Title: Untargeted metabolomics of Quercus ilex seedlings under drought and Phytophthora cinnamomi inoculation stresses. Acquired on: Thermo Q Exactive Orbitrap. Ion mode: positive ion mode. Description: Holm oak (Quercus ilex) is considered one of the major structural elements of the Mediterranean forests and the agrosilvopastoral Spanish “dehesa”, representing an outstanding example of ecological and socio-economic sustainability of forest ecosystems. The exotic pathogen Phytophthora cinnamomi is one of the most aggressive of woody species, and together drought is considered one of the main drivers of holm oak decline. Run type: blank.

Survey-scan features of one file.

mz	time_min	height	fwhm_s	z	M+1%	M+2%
171.138	8.26	3.9e5	7	-	-	-
193.120	8.28	7.9e5	3	-	-	-
329.005	8.28	2.3e5	3	-	-	-
153.127	8.28	4.0e5	5	-	-	-
350.987	8.28	2.7e5	4	-	-	-
348.990	8.28	2.7e5	5	-	-	-
223.063	8.29	4.6e5	18	-	-	-
209.154	8.29	3.7e5	5	-	-	-
327.008	8.29	2.0e5	3	-	-	-
152.008	8.31	3.4e5	170	-	-	-
207.138	8.31	3.2e5	43	-	-	-
149.018	8.31	5.7e5	8	-	-	-
237.146	8.32	6.2e5	4	-	-	-
217.068	8.32	1.7e6	170	1	9	-
317.135	8.32	4.5e5	4	-	-	-
172.169	8.32	2.7e5	3	-	-	-
98.961	8.33	3.1e5	15	-	-	-
231.047	8.33	3.5e5	148	-	-	-
267.156	8.34	2.1e5	16	-	-	-
163.039	8.35	1.3e6	4	-	-	-
237.112	8.35	5.6e5	3	-	-	-
174.131	8.36	7.1e5	3	-	-	-
155.029	8.36	1.9e5	135	-	-	-
277.072	8.38	2.3e5	21	-	-	-
109.065	8.38	2.0e5	3	-	-	-
263.125	8.38	6.9e5	3	-	-	-
181.122	8.38	3.9e5	3	-	-	-
241.177	8.40	8.9e5	4	-	-	-
250.118	8.40	1.9e5	2	-	-	-
116.982	8.41	5.7e5	9	-	-	-
311.185	8.42	2.0e5	2	-	-	-
201.148	8.44	3.0e5	4	-	-	-
137.096	8.44	2.4e5	33	-	-	-
249.182	8.44	6.2e5	3	-	-	-
227.200	8.44	4.0e5	3	-	-	-
269.172	8.44	3.7e5	4	-	-	-
187.133	8.44	3.7e5	4	-	-	-
109.064	8.44	2.0e5	7	-	-	-
255.156	8.45	1.7e6	4	1	13	-
130.965	8.45	6.9e5	15	-	-	-
137.132	8.45	4.4e5	5	-	-	-
269.208	8.45	2.1e5	4	-	-	-
201.185	8.46	3.0e5	6	-	-	-
317.136	8.46	2.6e5	3	-	-	-
149.018	8.46	5.2e5	8	-	-	-
255.193	8.47	2.3e5	4	-	-	-
109.065	8.48	2.2e5	5	-	-	-
309.203	8.49	1.3e6	4	1	18	-
245.151	8.49	2.0e5	4	-	-	-
170.096	8.49	1.0e6	6	-	-	-
149.018	8.49	4.7e5	5	-	-	-
209.154	8.49	3.2e5	6	-	-	-
205.158	8.49	2.1e5	4	-	-	-
249.146	8.50	1.3e6	3	1	15	-
253.177	8.50	6.0e5	9	-	-	-
127.015	8.50	3.0e5	268	-	-	-
261.146	8.50	2.1e5	4	-	-	-
157.050	8.51	2.6e5	69	-	-	-
141.091	8.52	7.5e5	4	-	-	-
227.127	8.52	2.5e5	4	-	-	-
339.177	8.52	1.9e5	2	-	-	-
185.153	8.53	2.3e5	9	-	-	-
365.163	8.54	7.2e5	3	1	20	-
339.154	8.54	6.6e5	3	-	-	-
299.161	8.54	5.6e5	3	-	-	-
379.142	8.54	3.5e5	3	-	-	-
411.168	8.54	3.4e5	3	-	-	-
161.096	8.54	1.1e6	3	-	-	-
165.055	8.54	9.8e5	3	-	-	-
203.106	8.54	7.1e5	3	-	-	-
183.065	8.54	4.8e5	3	-	-	-
221.117	8.54	4.0e5	3	-	-	-
98.961	8.54	3.2e5	22	-	-	-
152.008	8.54	3.1e5	24	-	-	-
123.044	8.54	2.9e5	3	-	-	-
137.060	8.54	2.3e5	9	-	-	-
116.982	8.56	5.9e5	10	-	-	-
225.182	8.56	4.8e5	4	-	-	-
207.138	8.56	3.0e5	13	-	-	-
295.190	8.56	2.7e5	3	-	-	-
221.151	8.56	2.5e5	5	-	-	-
176.983	8.56	2.1e5	165	-	-	-
415.252	8.56	5.5e5	4	-	-	-
209.153	8.57	2.8e5	3	-	-	-
203.200	8.57	2.3e5	3	-	-	-
159.982	8.58	4.2e5	103	-	-	-
160.005	8.58	1.2e6	239	-	-	-
227.161	8.59	6.6e5	3	-	-	-
115.039	8.59	2.6e5	10	-	-	-
167.070	8.60	1.8e6	3	1	9	-
109.065	8.60	3.4e5	3	-	-	-
149.060	8.60	2.6e5	6	-	-	-
307.085	8.60	2.4e5	3	-	-	-
130.965	8.61	7.6e5	63	-	-	-
116.982	8.61	6.5e5	12	-	-	-
153.948	8.61	4.1e5	219	-	-	-
531.311	8.61	2.5e5	4	-	-	-
140.961	8.62	3.0e5	222	-	-	-
165.987	8.63	2.1e5	26	-	-	-
341.157	8.64	3.8e5	3	-	-	-
259.130	8.64	3.2e5	3	-	-	-
274.274	8.65	3.4e5	3	-	-	-
216.956	8.65	2.3e5	77	-	-	-
149.018	8.65	5.8e5	12	-	-	-
275.161	8.65	5.1e5	3	-	-	-
209.153	8.65	2.3e5	5	-	-	-
307.188	8.66	4.6e5	4	-	-	-
371.240	8.66	1.2e6	4	1	20	-
339.214	8.66	9.7e5	4	1	21	-
129.959	8.66	3.1e5	192	-	-	-
285.205	8.66	2.9e5	5	-	-	-
231.159	8.68	1.2e6	3	1	15	-
116.982	8.68	5.7e5	3	-	-	-
221.151	8.68	4.2e5	3	-	-	-
291.193	8.68	3.1e5	5	-	-	-
109.064	8.68	2.3e5	5	-	-	-
276.193	8.69	2.9e5	2	-	-	-
248.185	8.69	2.3e5	3	-	-	-
217.143	8.69	2.1e5	10	-	-	-
129.127	8.70	5.3e5	3	-	-	-
237.182	8.71	4.2e5	4	-	-	-
217.180	8.71	2.2e5	4	-	-	-
255.135	8.71	2.2e5	4	-	-	-
209.153	8.71	2.1e5	5	-	-	-
199.169	8.71	7.7e5	5	-	-	-
116.982	8.71	6.1e5	11	-	-	-
349.198	8.71	3.4e5	3	-	-	-
111.117	8.72	6.2e5	3	-	-	-
197.151	8.72	6.0e5	3	-	-	-
267.156	8.72	4.7e5	3	-	-	-
109.064	8.72	2.0e5	5	-	-	-
207.138	8.73	2.6e5	8	-	-	-
182.985	8.73	2.4e5	77	-	-	-
146.974	8.73	2.2e5	117	-	-	-
149.018	8.73	6.4e5	17	-	-	-
531.310	8.73	5.1e5	4	-	-	-
235.167	8.73	2.0e5	41	-	-	-
133.973	8.74	2.4e5	140	-	-	-
251.161	8.75	3.8e5	8	-	-	-
209.153	8.75	2.1e5	5	-	-	-
116.981	8.75	6.7e5	5	-	-	-
172.169	8.76	1.1e6	3	-	-	-
194.151	8.76	8.0e5	3	-	-	-
308.207	8.76	2.4e5	36	-	-	-
273.109	8.77	5.1e5	3	-	-	-
179.085	8.78	2.5e5	3	-	-	-
265.120	8.78	2.0e5	4	-	-	-
149.006	8.79	7.2e5	64	-	-	-
283.188	8.79	2.1e5	6	-	-	-
219.174	8.81	1.1e6	4	1	16	-
109.064	8.82	2.0e5	7	-	-	-
153.070	8.82	5.0e5	172	-	-	-
186.221	8.82	4.0e5	4	-	-	-
197.154	8.82	3.2e5	4	-	-	-
255.193	8.82	1.9e5	7	-	-	-
269.208	8.83	4.8e5	5	-	-	-
98.961	8.83	3.2e5	6	-	-	-
219.137	8.83	2.1e5	8	-	-	-
116.981	8.83	7.0e5	11	-	-	-
152.008	8.83	3.8e5	15	-	-	-
259.166	8.83	2.8e5	3	-	-	-
315.156	8.83	2.2e5	2	-	-	-
301.285	8.84	3.3e5	3	-	-	-
152.047	8.85	2.4e5	16	-	-	-
274.154	8.85	5.5e5	3	-	-	-
441.224	8.86	5.6e5	3	-	-	-
225.146	8.86	4.8e5	4	-	-	-
251.125	8.86	3.8e5	4	-	-	-
670.373	8.87	2.6e5	4	-	-	-
109.064	8.87	2.0e5	3	-	-	-
136.073	8.88	1.9e5	17	-	-	-
207.135	8.88	1.1e6	3	-	-	-
185.153	8.88	3.5e5	3	-	-	-
688.384	8.88	2.7e5	3	-	-	-
167.143	8.88	2.6e5	3	-	-	-
141.958	8.89	1.8e6	86	-	-	-
150.969	8.89	3.7e5	104	-	-	-
136.931	8.89	2.3e5	200	-	-	-
216.911	8.89	2.1e5	149	-	-	-
155.029	8.90	1.9e5	5	-	-	-
296.219	8.91	8.4e5	3	-	-	-
355.245	8.92	1.1e6	2	1	19	-
333.263	8.92	3.9e5	2	-	-	-
228.196	8.92	2.4e5	3	-	-	-
297.241	8.92	2.1e5	5	-	-	-
116.982	8.93	7.0e5	6	-	-	-
310.235	8.94	4.0e5	3	-	-	-
134.980	8.94	2.3e5	62	-	-	-
169.086	8.94	2.0e5	6	-	-	-
347.183	8.95	2.1e5	2	-	-	-
279.193	8.95	2.1e5	11	-	-	-
614.347	8.96	2.0e5	3	-	-	-
98.961	8.97	3.0e5	39	-	-	-
219.026	8.97	2.0e5	30	-	-	-
367.187	8.97	2.9e5	3	-	-	-
109.064	8.97	1.9e5	8	-	-	-
179.000	8.98	2.2e5	111	-	-	-
149.018	8.99	6.9e5	25	-	-	-
198.185	8.99	2.3e5	2	-	-	-
249.182	9.00	1.0e6	3	1	15	-
